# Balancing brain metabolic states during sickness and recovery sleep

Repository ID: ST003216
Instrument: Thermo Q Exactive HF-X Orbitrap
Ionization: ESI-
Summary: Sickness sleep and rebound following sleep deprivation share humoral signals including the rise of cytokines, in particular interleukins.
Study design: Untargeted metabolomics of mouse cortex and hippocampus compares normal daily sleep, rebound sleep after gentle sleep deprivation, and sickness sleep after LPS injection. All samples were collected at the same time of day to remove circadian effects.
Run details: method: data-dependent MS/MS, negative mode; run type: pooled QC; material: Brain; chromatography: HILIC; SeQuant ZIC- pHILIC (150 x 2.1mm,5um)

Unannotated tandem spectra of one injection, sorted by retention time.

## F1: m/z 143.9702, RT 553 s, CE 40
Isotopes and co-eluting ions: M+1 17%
61.9882, 22
99.9257, 100
127.0509, 6

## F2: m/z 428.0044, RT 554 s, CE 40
51.9098, 6
65.9651, 6
78.9589, 20
80.9746, 100
162.9565, 41
167.1680, 6
174.8404, 6
228.0430, 7
264.0392, 9

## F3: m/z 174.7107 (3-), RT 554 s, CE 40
58.0296, 38
59.0136, 24
59.0329, 22
78.9589, 17
88.0403, 100
89.0436, 91
114.0196, 15
115.0035, 13
115.0233, 26
116.0070, 23
130.0507, 12
131.0545, 45
156.9460, 71
157.0336, 14

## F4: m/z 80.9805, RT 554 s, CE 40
62.9639, 6
78.9590, 100

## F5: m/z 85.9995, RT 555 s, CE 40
50.3904, 2
85.9995, 100

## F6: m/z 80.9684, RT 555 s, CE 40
62.9640, 7
78.9590, 100

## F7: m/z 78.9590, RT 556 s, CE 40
78.9590, 100

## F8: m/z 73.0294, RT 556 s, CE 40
71.0141, 1
73.0294, 100

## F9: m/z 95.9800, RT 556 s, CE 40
77.9695, 41
78.9590, 100
95.9801, 18

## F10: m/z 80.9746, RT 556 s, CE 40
62.9640, 6
78.9590, 100
80.9746, 93

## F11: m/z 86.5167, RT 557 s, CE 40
71.0137, 5
76.9797, 3
78.9590, 100

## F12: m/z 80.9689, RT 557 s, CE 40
62.9640, 6
78.9590, 100

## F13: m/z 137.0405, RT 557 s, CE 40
74.0238, 15
75.0128, 3
78.9588, 2
80.0267, 2
91.0192, 3
92.0474, 100
93.0345, 9
108.0216, 33
111.9373, 7
119.0169, 25
119.0300, 4
137.0411, 42

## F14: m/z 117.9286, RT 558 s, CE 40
72.0090, 1
74.0243, 3
100.9258, 23
117.9286, 100

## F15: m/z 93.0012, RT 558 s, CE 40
65.0396, 27
73.0115, 45
74.9907, 100
76.9876, 52
93.0013, 42

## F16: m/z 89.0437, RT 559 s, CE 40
59.0136, 13
60.9931, 4
71.0140, 6
87.0087, 5
89.0435, 100

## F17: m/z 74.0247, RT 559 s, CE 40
74.0248, 100

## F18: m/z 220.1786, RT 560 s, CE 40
55.0364, 1
55.0443, 1
55.0468, 1
73.8982, 1
77.9413, 1
78.9590, 2
148.0530, 5
156.9367, 1
185.1429, 1
205.1233, 25
220.1790, 100

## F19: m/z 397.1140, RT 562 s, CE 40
78.9589, 63
88.9130, 6
119.0124, 5
140.0118, 52
146.1141, 7
152.9959, 13
156.9462, 6
174.0402, 14
174.9561, 8
214.0486, 100
214.0700, 8
232.9259, 6
304.2913, 7

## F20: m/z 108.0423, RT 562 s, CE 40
75.0128, 46
77.0284, 100
90.9234, 17
99.9258, 25
108.0421, 40

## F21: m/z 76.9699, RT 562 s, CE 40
59.9671, 2
59.9849, 1
61.9639, 1
76.9700, 100

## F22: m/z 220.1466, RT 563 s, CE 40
55.0413, 1
55.0442, 1
55.0468, 1
121.0404, 1
148.0529, 6
148.0643, 1
152.0336, 1
175.8938, 1
204.1480, 1
205.1233, 30
220.1468, 100

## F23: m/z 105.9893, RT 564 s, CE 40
59.9963, 100
76.0292, 1
78.9590, 26
105.9893, 13

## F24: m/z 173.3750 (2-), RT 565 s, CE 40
58.0296, 30
59.0136, 17
70.0297, 2
71.0138, 7
88.0402, 100
96.9929, 4
112.0403, 6
114.0195, 19
115.0034, 15
130.0507, 27
132.0299, 2
156.0300, 6

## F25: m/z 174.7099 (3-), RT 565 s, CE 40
58.0296, 39
59.0136, 21
59.0329, 20
60.0170, 12
88.0403, 100
89.0435, 96
114.0194, 16
115.0038, 13
115.0230, 30
116.0070, 25
130.0508, 12
131.0544, 53
156.9458, 46
157.0336, 14

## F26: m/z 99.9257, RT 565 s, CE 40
58.0295, 9
99.9257, 100

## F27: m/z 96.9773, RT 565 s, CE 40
76.9699, 2
78.9590, 100
78.9666, 16
96.9773, 6

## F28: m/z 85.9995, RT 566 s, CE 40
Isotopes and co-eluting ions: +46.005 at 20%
58.0296, 2
77.9221, 2
78.0803, 2
85.9995, 100

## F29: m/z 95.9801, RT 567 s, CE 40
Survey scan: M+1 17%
76.9698, 1
77.9695, 100
78.9589, 50
95.9801, 41

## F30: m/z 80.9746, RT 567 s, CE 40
62.9639, 6
78.9590, 100
80.9746, 96

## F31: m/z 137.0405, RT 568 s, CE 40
59.9881, 2
74.0239, 17
75.0127, 3
78.9586, 4
92.0474, 100
93.0345, 12
108.0216, 40
111.9375, 8
119.0171, 31
119.0299, 7
137.0403, 45

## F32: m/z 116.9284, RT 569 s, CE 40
56.0341, 1
72.0092, 1
74.0245, 4
74.0326, 4
78.9904, 2
100.9258, 100
101.9237, 3

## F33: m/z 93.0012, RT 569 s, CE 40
65.0394, 25
73.0115, 42
74.9908, 100
76.9876, 64
93.0015, 33

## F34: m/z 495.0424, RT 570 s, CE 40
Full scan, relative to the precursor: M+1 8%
78.9590, 100
96.9696, 52
111.0196, 12
138.9804, 5
150.9800, 6
171.0068, 6
178.1240, 4
198.7890, 3
211.0015, 7
230.2314, 9
323.0284, 100
323.0712, 5

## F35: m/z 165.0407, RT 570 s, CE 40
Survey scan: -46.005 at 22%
74.9906, 8
75.0086, 5
78.9590, 6
79.9573, 11
80.9634, 1
91.0221, 3
93.0014, 3
93.0341, 2
121.0294, 19
124.0071, 2
149.0094, 100
150.0324, 2
165.0409, 25

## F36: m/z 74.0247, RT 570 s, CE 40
74.0247, 100

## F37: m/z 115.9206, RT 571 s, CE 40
72.0453, 1
73.0294, 3
74.0248, 4
98.0247, 1
99.9257, 100
115.9207, 85

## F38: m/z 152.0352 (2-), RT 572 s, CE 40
68.2106, 1
74.0244, 6
78.9590, 49
88.7619, 2
90.9232, 2
96.9695, 24
108.3740, 2
108.9336, 2
122.0373, 29
128.0345, 2
135.0319, 2
137.0199, 6
140.9371, 2
152.0347, 100

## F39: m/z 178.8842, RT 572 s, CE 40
59.0135, 1
71.0138, 1
78.9590, 100
87.0087, 6
90.9235, 17
99.0086, 1
108.9340, 12
114.9339, 4
125.0242, 1
134.9134, 6
161.0457, 4
178.8843, 9

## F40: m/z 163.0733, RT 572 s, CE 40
78.9590, 100
80.9746, 3
86.0453, 2
87.0532, 2
89.0427, 3
100.0565, 15
116.0516, 2
116.0644, 2
116.9209, 9
118.0799, 4
145.0497, 11
145.0628, 3
145.8908, 2
163.0736, 33

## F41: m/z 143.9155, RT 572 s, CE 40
61.9882, 2
99.9258, 100
115.9205, 2
143.9155, 10

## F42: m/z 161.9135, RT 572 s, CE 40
61.9882, 1
78.9590, 16
99.9257, 2
115.9206, 100
144.0669, 1
161.9137, 16

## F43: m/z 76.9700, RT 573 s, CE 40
59.9671, 2
59.9851, 1
76.9700, 100

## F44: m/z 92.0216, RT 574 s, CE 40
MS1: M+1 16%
59.9670, 8
60.9666, 8
73.1005, 3
74.9907, 28
75.9901, 100
75.9942, 17
76.9874, 3
92.0215, 11

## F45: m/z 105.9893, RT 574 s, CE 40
59.9963, 100
61.9882, 2
78.9590, 22
105.9893, 13

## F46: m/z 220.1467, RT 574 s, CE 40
55.0363, 1
55.0386, 1
55.0441, 1
55.0468, 1
61.9654, 1
76.0003, 1
80.8818, 1
134.0696, 1
148.0529, 5
205.1234, 27
220.1468, 100

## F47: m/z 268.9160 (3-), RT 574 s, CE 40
78.9589, 27
153.0781, 3
162.8895, 3
164.9049, 7
171.0061, 4
176.8899, 27
178.8844, 31
178.9044, 5
179.8920, 31
180.9000, 47
194.9003, 66
196.8947, 100
229.2002, 5
268.9143, 11

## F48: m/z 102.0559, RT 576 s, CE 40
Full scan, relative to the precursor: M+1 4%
61.9881, 3
73.0294, 24
84.0455, 6
102.0560, 100

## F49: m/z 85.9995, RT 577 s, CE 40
58.0295, 2
85.9995, 100

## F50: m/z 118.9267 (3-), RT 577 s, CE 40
53.3138, 1
56.3443, 1
73.0294, 10
74.0330, 1
75.0336, 9
78.9588, 1
95.3224, 1
98.0892, 1
99.9257, 2
101.0130, 1
101.9238, 17
101.9302, 3
102.9229, 2
118.9269, 100

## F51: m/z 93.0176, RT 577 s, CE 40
65.0394, 24
73.0115, 46
74.9907, 100
76.9875, 62

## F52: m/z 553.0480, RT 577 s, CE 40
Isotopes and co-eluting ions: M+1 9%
77.9915, 13
78.9590, 100
92.9002, 12
96.9691, 49
99.9731, 11
111.0199, 15
279.3028, 13
282.3077, 12
323.0291, 96
453.5530, 13

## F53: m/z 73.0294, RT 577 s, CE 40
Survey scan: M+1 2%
71.0138, 1
73.0294, 100

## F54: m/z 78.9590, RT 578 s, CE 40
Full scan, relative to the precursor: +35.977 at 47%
78.9188, 1
78.9590, 100

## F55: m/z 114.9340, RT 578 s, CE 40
71.0137, 4
71.0502, 9
97.9312, 24
114.9340, 100

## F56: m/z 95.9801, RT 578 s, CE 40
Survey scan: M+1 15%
76.9699, 2
77.9695, 100
78.9590, 41
95.9801, 41

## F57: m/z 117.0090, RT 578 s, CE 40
73.0294, 100
99.0085, 11
99.9257, 39

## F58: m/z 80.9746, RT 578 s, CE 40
62.9640, 6
78.9590, 97
80.9746, 100

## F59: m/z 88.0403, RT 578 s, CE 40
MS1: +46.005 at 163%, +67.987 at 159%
50.4809, 2
88.0404, 100

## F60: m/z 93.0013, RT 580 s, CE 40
65.0395, 31
73.0115, 43
74.9907, 100
76.9876, 54
93.0014, 31

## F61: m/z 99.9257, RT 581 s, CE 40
58.0295, 6
99.9257, 100

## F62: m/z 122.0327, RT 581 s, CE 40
78.9591, 65
94.0297, 75
94.0378, 52
110.9390, 15
122.0332, 100

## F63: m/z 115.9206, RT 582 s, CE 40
73.0295, 13
98.0244, 1
99.0086, 2
99.9257, 100
115.9206, 39

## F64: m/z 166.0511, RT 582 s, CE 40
68.9957, 11
78.9589, 1
79.9573, 55
80.9652, 3
122.0327, 1
136.0525, 2
150.0095, 4
166.0541, 100

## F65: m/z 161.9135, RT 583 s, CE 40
61.9881, 2
78.9589, 5
99.9257, 2
115.9206, 100
161.9136, 17

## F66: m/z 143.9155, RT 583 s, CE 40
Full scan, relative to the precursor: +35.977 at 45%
57.9299, 1
68.0707, 1
86.0782, 1
99.9257, 100
130.9701, 2
143.9157, 11

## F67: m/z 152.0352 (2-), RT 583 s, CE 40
74.0243, 3
78.9590, 20
90.9232, 2
95.6597, 1
96.9695, 7
108.9339, 1
120.0172, 2
122.0375, 28
137.0197, 7
152.0348, 100
154.4039, 1
233.7940, 2
274.9937, 1
288.8332, 2

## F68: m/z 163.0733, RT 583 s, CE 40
75.0128, 4
78.9590, 100
87.0531, 5
89.0425, 6
100.0565, 38
116.0643, 5
116.9207, 31
118.0800, 12
145.0497, 27
145.0625, 5
145.8905, 4
147.0304, 5
148.0530, 4
163.0736, 81

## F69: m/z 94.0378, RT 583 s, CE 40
59.0188, 1
66.0348, 9
75.9902, 3
76.9700, 90
78.9734, 1
94.0379, 100

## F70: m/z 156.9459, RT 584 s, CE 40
59.0134, 1
78.9590, 100
113.0613, 2
113.0975, 2
156.9463, 83

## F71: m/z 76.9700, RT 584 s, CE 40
59.9670, 2
59.9849, 2
76.9700, 100

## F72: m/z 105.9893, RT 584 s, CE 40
59.9963, 100
61.9883, 1
78.9590, 25
88.9372, 1
105.9892, 12

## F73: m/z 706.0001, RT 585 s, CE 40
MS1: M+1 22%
78.9590, 89
111.0200, 9
158.9253, 23
178.8840, 54
179.8921, 8
180.9001, 16
196.8948, 100
226.8601, 9
242.8560, 87
243.8637, 10
402.9949, 20
468.9128, 26
484.9094, 9
502.9190, 18

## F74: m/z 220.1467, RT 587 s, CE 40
55.0361, 1
55.0387, 1
55.0442, 1
55.0467, 1
78.9589, 2
148.0527, 7
176.1925, 1
205.1234, 27
220.1467, 100

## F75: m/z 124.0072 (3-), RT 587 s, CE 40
53.6860, 3
61.9882, 7
62.9641, 7
68.5466, 3
77.4463, 3
78.9588, 4
79.9574, 44
80.9746, 5
94.0301, 7
96.0451, 5
100.3802, 3
124.0073, 100
371.3764, 4

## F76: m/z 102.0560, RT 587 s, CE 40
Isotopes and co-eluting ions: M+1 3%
61.9882, 4
73.0295, 22
78.0220, 3
84.0453, 8
100.0406, 3
102.0558, 100

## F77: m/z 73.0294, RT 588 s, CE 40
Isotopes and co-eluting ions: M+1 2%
72.9932, 1
73.0294, 100

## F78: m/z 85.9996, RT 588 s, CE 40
50.9612, 2
76.8721, 2
78.0917, 2
85.9996, 100

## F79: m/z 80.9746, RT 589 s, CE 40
62.9639, 6
78.9590, 100
80.9746, 100

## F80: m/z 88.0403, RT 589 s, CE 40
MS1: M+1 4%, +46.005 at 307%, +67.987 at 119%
54.8079, 2
58.1579, 2
62.3637, 2
78.9090, 2
88.0404, 100

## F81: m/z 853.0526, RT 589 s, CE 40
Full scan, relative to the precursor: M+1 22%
78.9590, 100
96.9695, 3
134.0471, 48
158.9252, 60
174.9805, 1
272.9569, 8
328.0454, 7
346.0611, 1
362.7823, 1
408.0121, 7
426.0225, 89
505.9891, 2
507.6560, 1
684.7296, 1

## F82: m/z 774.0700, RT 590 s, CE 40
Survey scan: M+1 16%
78.9590, 100
134.0472, 45
158.9253, 58
184.1706, 2
220.7515, 2
227.8879, 8
272.9578, 4
279.9952, 2
304.2960, 4
328.0455, 6
408.0127, 6
426.0224, 73
461.3906, 2
482.3982, 2

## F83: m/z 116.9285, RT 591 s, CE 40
72.0284, 2
74.0248, 1
74.0325, 3
76.0147, 1
100.9258, 100
101.9237, 1

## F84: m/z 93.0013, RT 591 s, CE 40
65.0396, 28
73.0115, 42
74.9907, 100
76.9877, 60
93.0013, 37

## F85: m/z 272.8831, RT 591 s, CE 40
61.9879, 1
62.9638, 1
78.9590, 28
96.9695, 28
99.9255, 3
116.9285, 100
158.9249, 2
176.8908, 1
180.8999, 5
194.9021, 2
228.0847, 4
236.8617, 3
254.8727, 3
272.8830, 27

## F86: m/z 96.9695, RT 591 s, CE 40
78.9590, 100
96.9696, 19

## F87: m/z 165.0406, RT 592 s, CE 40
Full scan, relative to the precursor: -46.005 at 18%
74.9906, 9
75.0088, 6
78.9589, 3
79.9573, 13
91.0221, 5
93.0011, 3
121.0294, 25
136.0530, 1
149.0095, 100
150.0100, 1
150.0326, 2
150.0686, 1
165.0410, 27

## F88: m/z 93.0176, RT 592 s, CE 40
65.0397, 30
73.0114, 43
74.9907, 100
76.9876, 65

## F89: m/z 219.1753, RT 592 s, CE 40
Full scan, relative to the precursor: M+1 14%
55.0362, 3
55.0441, 5
55.0468, 4
78.9590, 100
96.9699, 3
110.0861, 2
120.9898, 3
148.0529, 19
158.9245, 5
160.8138, 2
201.9662, 3
205.1233, 82

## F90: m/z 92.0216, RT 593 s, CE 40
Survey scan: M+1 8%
59.9671, 5
60.9668, 5
74.9907, 27
75.9901, 100
75.9942, 17
92.0213, 11

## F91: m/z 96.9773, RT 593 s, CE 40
78.9590, 100
